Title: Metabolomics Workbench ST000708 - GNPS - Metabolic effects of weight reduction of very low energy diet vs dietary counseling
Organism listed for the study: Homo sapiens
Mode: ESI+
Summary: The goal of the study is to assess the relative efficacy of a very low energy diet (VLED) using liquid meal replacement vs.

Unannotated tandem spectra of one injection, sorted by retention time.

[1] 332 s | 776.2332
#mz,Abund
281.0512,0.165
341.0175,0.131
355.0697,0.351
371.0992,0.423
429.0844,0.227
445.1194,0.193
593.4553,0.171
717.4481,0.158
741.1974,0.127
776.2323,1.000

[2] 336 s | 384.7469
#mz,Abund
117.0935,0.031
293.1816,0.033
293.2010,0.033
319.1951,1.000
384.7495,0.207

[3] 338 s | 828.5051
#mz,Abund
184.0727,0.211
185.0756,0.022
645.4819,0.029
768.4837,0.033
769.4770,0.046
810.5974,1.000
828.4996,0.189

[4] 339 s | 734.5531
#mz,Abund
184.0737,0.097
185.0686,0.012
185.0805,0.035
186.0769,0.032
187.0767,0.015
536.5025,0.065
554.5171,0.160
572.5223,0.373
716.5372,0.012
734.5583,1.000

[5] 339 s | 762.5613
#mz,Abund
184.0719,0.126
502.3237,0.008
573.4909,0.010
621.4895,0.138
693.4490,0.026
704.5750,0.006
752.5145,0.006
760.1370,0.006
762.5541,1.000

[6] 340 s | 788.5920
#mz,Abund
184.0713,0.203
605.4323,0.021
703.4664,0.027
729.4177,0.047
730.5402,1.000
754.5533,0.043
770.5991,0.076
788.5963,0.559

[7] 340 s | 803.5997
#mz,Abund
184.0736,0.033
203.1418,0.022
219.1741,1.000
220.1776,0.824
221.1806,0.195
620.4789,0.079
730.4704,0.042
744.4686,0.078
786.5339,0.338

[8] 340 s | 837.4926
#mz,Abund
184.0723,0.034
577.5128,0.038
577.5328,0.043
579.5330,0.032
693.4596,0.057
752.5182,0.531
793.5003,0.032
819.6041,0.091
820.5626,0.038
837.4974,1.000

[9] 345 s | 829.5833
#mz,Abund
184.0719,0.629
624.5077,0.097
645.4765,0.234
646.4859,0.758
756.5678,0.129
769.4761,0.087
770.4836,0.725
770.5281,0.156
811.6083,1.000
812.5423,0.093

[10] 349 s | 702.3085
#mz,Abund
124.9990,0.042
184.0752,1.000
341.0129,0.035

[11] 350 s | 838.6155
#mz,Abund
184.0750,0.122
780.5510,1.000
820.6263,0.044
838.6160,0.322

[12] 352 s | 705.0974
#mz,Abund
124.9993,0.031
184.0734,1.000
185.0763,0.272
186.0776,0.085
687.5727,0.032

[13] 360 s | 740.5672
#mz,Abund
184.0726,0.218
599.5032,1.000
681.5053,0.036

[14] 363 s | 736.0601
#mz,Abund
184.0729,0.074
186.0762,0.021
502.5008,0.049
521.5118,0.031
522.5215,0.022
528.5103,0.036
529.5143,0.030
546.5143,0.031
706.5266,0.084
736.0589,1.000

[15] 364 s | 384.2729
#mz,Abund
59.0545,0.104
81.0688,0.116
162.9474,0.274
222.0115,0.147
222.0171,0.141
262.2570,0.088
291.2382,0.092
367.2658,0.650
375.2699,0.131
384.2758,1.000

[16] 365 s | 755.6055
#mz,Abund
146.9823,0.105
184.0733,0.731
549.4847,0.043
550.4915,0.169
571.4653,0.104
572.4717,0.728
695.4646,0.115
696.4640,1.000
753.1001,0.049

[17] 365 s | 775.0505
#mz,Abund
478.3287,0.089
522.5174,0.098
522.5620,0.031
550.3448,0.064
623.5113,0.034
646.9462,0.046
646.9641,0.034
684.4645,0.047
745.5442,0.037
775.0521,1.000

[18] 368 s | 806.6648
#mz,Abund
86.0977,0.040
125.0000,0.110
184.0732,1.000
184.8572,0.049
184.9630,0.056
185.1687,0.045
496.3399,0.063
550.3297,0.036
623.5000,0.031
803.9977,0.210

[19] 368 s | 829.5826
#mz,Abund
624.5080,0.095
645.4830,0.124
646.4901,0.837
769.4766,0.076
770.4827,1.000
806.5743,0.038
826.9037,0.035

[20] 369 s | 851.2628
#mz,Abund
341.0165,0.070
355.0704,0.207
356.0716,0.156
371.0991,0.142
372.1023,0.115
429.0850,0.070
430.0900,0.073
446.1212,0.081
816.2158,0.112
851.2535,1.000

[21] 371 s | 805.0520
#mz,Abund
146.9820,0.071
184.0733,0.124
600.5189,0.075
621.4821,0.851
622.4903,0.875
717.5864,0.057
745.4759,0.710
746.4813,1.000
780.5513,0.055
805.0413,0.151

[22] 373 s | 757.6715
#mz,Abund
124.9998,0.024
184.0730,1.000
185.0757,0.120
756.1556,0.062

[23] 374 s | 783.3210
#mz,Abund
86.0974,0.029
124.9995,0.080
184.0729,1.000
185.0751,0.381
496.3385,0.024
497.3414,0.028
781.0747,0.161

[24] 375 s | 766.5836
#mz,Abund
184.0730,0.393
580.5431,0.068
581.5427,0.085
623.5043,0.068
624.5064,0.124
625.5112,1.000
758.5685,0.083
764.0978,0.021

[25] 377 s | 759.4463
#mz,Abund
86.0979,0.041
124.9998,0.109
184.0732,1.000
184.8569,0.050
184.9625,0.063
185.0752,0.417
496.3417,0.038
497.3438,0.046
576.5078,0.027
757.1541,0.208

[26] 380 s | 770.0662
#mz,Abund
184.0723,0.575
502.3305,0.089
580.5362,0.188
581.5398,0.123
598.4905,0.142
721.4833,0.166
722.4808,0.171
758.5717,1.000
759.5706,0.932
770.0579,0.408

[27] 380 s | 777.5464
#mz,Abund
184.0734,0.021
478.3294,0.118
502.3286,0.141
575.5031,0.063
605.5551,0.031
649.4141,0.023
649.4423,0.013
649.9299,0.020
737.4327,0.014
777.5441,1.000

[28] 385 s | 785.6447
#mz,Abund
86.0976,0.025
124.9999,0.073
184.0732,1.000
185.0756,0.392
523.3571,0.022
783.0824,0.161

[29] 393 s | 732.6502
#mz,Abund
124.9999,0.038
184.0734,1.000
185.0763,0.256
714.5987,0.071
730.2748,0.042

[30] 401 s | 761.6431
#mz,Abund
86.0981,0.034
124.9999,0.096
184.0732,1.000
184.9616,0.043
185.0755,0.422
496.3386,0.027
497.3421,0.039
578.5216,0.024
759.1589,0.180
